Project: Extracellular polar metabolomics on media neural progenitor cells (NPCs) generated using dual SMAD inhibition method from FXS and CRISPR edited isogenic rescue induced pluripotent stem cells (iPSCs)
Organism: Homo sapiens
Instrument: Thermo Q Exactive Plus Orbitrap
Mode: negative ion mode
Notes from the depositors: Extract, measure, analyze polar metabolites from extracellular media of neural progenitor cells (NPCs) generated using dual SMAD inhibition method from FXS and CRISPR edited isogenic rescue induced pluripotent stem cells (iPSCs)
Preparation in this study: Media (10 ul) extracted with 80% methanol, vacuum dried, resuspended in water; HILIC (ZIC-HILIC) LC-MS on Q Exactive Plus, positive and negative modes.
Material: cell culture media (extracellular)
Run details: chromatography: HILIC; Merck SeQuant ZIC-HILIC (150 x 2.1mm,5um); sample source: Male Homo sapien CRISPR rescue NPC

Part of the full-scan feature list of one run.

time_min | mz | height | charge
2.99 | 110.975 | 1.8e5 | -
2.99 | 103.039 | 1.6e5 | -
2.99 | 132.048 | 7.5e4 | -
2.99 | 140.071 | 7.0e4 | -
2.99 | 94.982 | 6.4e4 | -
3.01 | 130.086 | 2.2e5 | -
3.01 | 152.001 | 1.7e5 | -
3.01 | 168.049 | 8.3e4 | -
3.01 | 186.983 | 8.1e4 | -
3.01 | 261.134 | 6.0e4 | -
3.03 | 120.995 | 5.4e5 | -
3.03 | 339.200 | 3.9e5 | -
3.03 | 79.956 | 1.6e5 | -
3.03 | 166.017 | 1.3e5 | -
3.03 | 141.066 | 1.2e5 | -
3.03 | 185.046 | 1.1e5 | -
3.03 | 99.044 | 1.0e5 | -
3.03 | 96.984 | 8.8e4 | -
3.03 | 189.041 | 8.3e4 | -
3.03 | 123.066 | 7.8e4 | -
3.03 | 201.089 | 7.7e4 | -
3.03 | 126.030 | 7.6e4 | -
3.03 | 72.008 | 5.8e4 | -
3.03 | 149.994 | 5.7e4 | -
3.06 | 121.028 | 4.9e5 | -
3.06 | 135.944 | 3.6e5 | -
3.06 | 101.060 | 3.2e5 | -
3.06 | 97.003 | 1.3e5 | -
3.06 | 76.987 | 1.1e5 | -
3.06 | 137.046 | 1.0e5 | -
3.06 | 94.040 | 9.2e4 | -
3.06 | 138.055 | 7.6e4 | -
3.06 | 122.054 | 7.2e4 | -
3.08 | 138.019 | 1.3e5 | -
3.08 | 144.066 | 9.8e4 | -
3.08 | 154.086 | 8.4e4 | -
3.08 | 125.071 | 7.6e4 | -
3.08 | 169.061 | 7.5e4 | -
3.08 | 174.041 | 6.4e4 | -
3.10 | 99.019 | 6.4e5 | -
3.10 | 114.018 | 5.0e5 | -
3.10 | 94.003 | 3.0e5 | -
3.10 | 97.039 | 2.9e5 | -
3.10 | 96.008 | 2.5e5 | -
3.10 | 113.034 | 2.1e5 | -
3.10 | 167.047 | 2.1e5 | -
3.10 | 77.968 | 1.7e5 | -
3.10 | 100.003 | 1.4e5 | -
3.10 | 153.066 | 8.6e4 | -
3.10 | 84.044 | 7.2e4 | -
3.13 | 100.998 | 2.1e5 | -
3.13 | 241.083 | 2.1e5 | 1
3.13 | 133.086 | 1.8e5 | -
3.13 | 142.956 | 1.6e5 | -
3.13 | 203.057 | 1.5e5 | -
3.13 | 104.024 | 1.4e5 | -
3.13 | 136.998 | 1.3e5 | -
3.13 | 272.883 | 1.1e5 | -
3.13 | 73.016 | 1.1e5 | -
3.13 | 139.039 | 7.4e4 | -
3.13 | 149.054 | 6.7e4 | -
3.15 | 356.048 | 2.0e5 | -
3.15 | 604.992 | 1.3e5 | -
3.15 | 267.073 | 8.6e4 | -
3.15 | 294.084 | 7.6e4 | -
3.18 | 128.978 | 3.6e5 | -
3.18 | 128.924 | 2.9e5 | -
3.18 | 126.924 | 2.6e5 | -
3.18 | 326.188 | 1.9e5 | -
3.18 | 128.921 | 1.9e5 | -
3.18 | 122.975 | 1.4e5 | -
3.18 | 514.284 | 8.7e4 | -
3.18 | 277.060 | 8.0e4 | -
3.18 | 356.058 | 7.7e4 | -
3.18 | 307.107 | 7.3e4 | -
3.18 | 280.096 | 6.7e4 | -
3.18 | 277.184 | 6.1e4 | -
3.18 | 527.015 | 6.1e4 | -
3.18 | 220.083 | 6.0e4 | -
3.18 | 353.072 | 1.2e5 | 1
3.18 | 564.137 | 6.3e4 | 1
3.20 | 355.045 | 6.4e5 | -
3.20 | 82.941 | 5.8e5 | -
3.20 | 176.020 | 4.4e5 | -
3.20 | 375.031 | 3.5e5 | -
3.20 | 239.140 | 3.2e5 | -
3.20 | 174.022 | 2.1e5 | -
3.20 | 308.978 | 1.1e5 | -
3.20 | 255.088 | 8.3e4 | -
3.20 | 221.045 | 8.2e4 | -
3.20 | 254.079 | 6.3e4 | -
3.20 | 353.027 | 1.1e5 | 1
3.20 | 353.067 | 8.8e4 | 1
3.20 | 367.028 | 6.5e4 | 1
3.22 | 253.120 | 1.5e5 | -
3.22 | 235.083 | 1.1e5 | -
3.22 | 227.093 | 1.0e5 | -
3.22 | 233.045 | 9.3e4 | -
3.25 | 265.148 | 4.0e5 | -
3.25 | 352.041 | 2.6e5 | -
